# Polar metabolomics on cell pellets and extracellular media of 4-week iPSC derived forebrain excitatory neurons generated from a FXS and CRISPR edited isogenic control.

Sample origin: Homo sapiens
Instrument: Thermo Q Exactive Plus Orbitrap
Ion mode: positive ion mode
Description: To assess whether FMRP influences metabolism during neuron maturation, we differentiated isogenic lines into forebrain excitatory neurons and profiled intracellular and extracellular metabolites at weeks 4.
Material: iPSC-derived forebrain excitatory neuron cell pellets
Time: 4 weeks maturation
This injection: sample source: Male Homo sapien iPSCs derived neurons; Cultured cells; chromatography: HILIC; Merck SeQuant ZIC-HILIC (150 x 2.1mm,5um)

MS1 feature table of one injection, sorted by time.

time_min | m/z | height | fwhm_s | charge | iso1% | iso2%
3.76 | 223.169 | 4.0e4 | 10 | - | - | -
3.78 | 155.154 | 1.4e5 | 65 | - | - | -
3.78 | 151.058 | 1.3e5 | 22 | - | - | -
3.78 | 206.067 | 6.6e4 | 74 | - | - | -
3.78 | 200.128 | 6.6e4 | 49 | - | - | -
3.78 | 224.158 | 5.5e4 | 12 | - | - | -
3.78 | 201.160 | 5.3e4 | 19 | - | - | -
3.78 | 142.098 | 4.7e4 | 23 | - | - | -
3.78 | 143.118 | 4.0e4 | 13 | - | - | -
3.78 | 204.124 | 3.8e4 | 9 | - | - | -
3.78 | 71.049 | 3.2e4 | 14 | - | - | -
3.81 | 173.081 | 1.4e5 | 39 | - | - | -
3.81 | 138.103 | 7.3e4 | 84 | - | - | -
3.81 | 106.066 | 6.1e4 | 23 | - | - | -
3.81 | 184.133 | 4.8e4 | 19 | - | - | -
3.81 | 197.092 | 4.0e4 | 17 | - | - | -
3.81 | 226.107 | 3.6e4 | 12 | - | - | -
3.83 | 90.092 | 7.3e5 | 12 | - | - | -
3.83 | 98.072 | 6.8e5 | 46 | - | - | -
3.83 | 113.071 | 3.4e5 | 29 | - | - | -
3.83 | 143.154 | 3.3e5 | 29 | - | - | -
3.83 | 232.145 | 3.1e5 | 20 | - | - | -
3.83 | 182.118 | 7.1e4 | 61 | - | - | -
3.83 | 245.101 | 5.1e4 | 22 | - | - | -
3.83 | 254.175 | 4.9e4 | 10 | - | - | -
3.83 | 167.154 | 4.9e4 | 30 | - | - | -
3.83 | 212.165 | 4.7e4 | 12 | - | - | -
3.83 | 174.149 | 4.1e4 | 36 | - | - | -
3.83 | 83.050 | 3.7e4 | 13 | - | - | -
3.86 | 98.097 | 2.7e5 | 189 | - | - | -
3.86 | 182.165 | 1.2e5 | 110 | - | - | -
3.86 | 100.051 | 1.0e5 | 132 | - | - | -
3.86 | 130.050 | 8.5e4 | 56 | - | - | -
3.86 | 150.103 | 7.7e4 | 64 | - | - | -
3.86 | 286.958 | 6.1e4 | 32 | - | - | -
3.86 | 286.310 | 5.9e4 | 54 | - | - | -
3.88 | 276.196 | 8.9e5 | 190 | - | - | -
3.88 | 232.142 | 3.3e5 | 39 | - | - | -
3.88 | 214.107 | 1.0e5 | 64 | - | - | -
3.88 | 232.131 | 8.5e4 | 23 | - | - | -
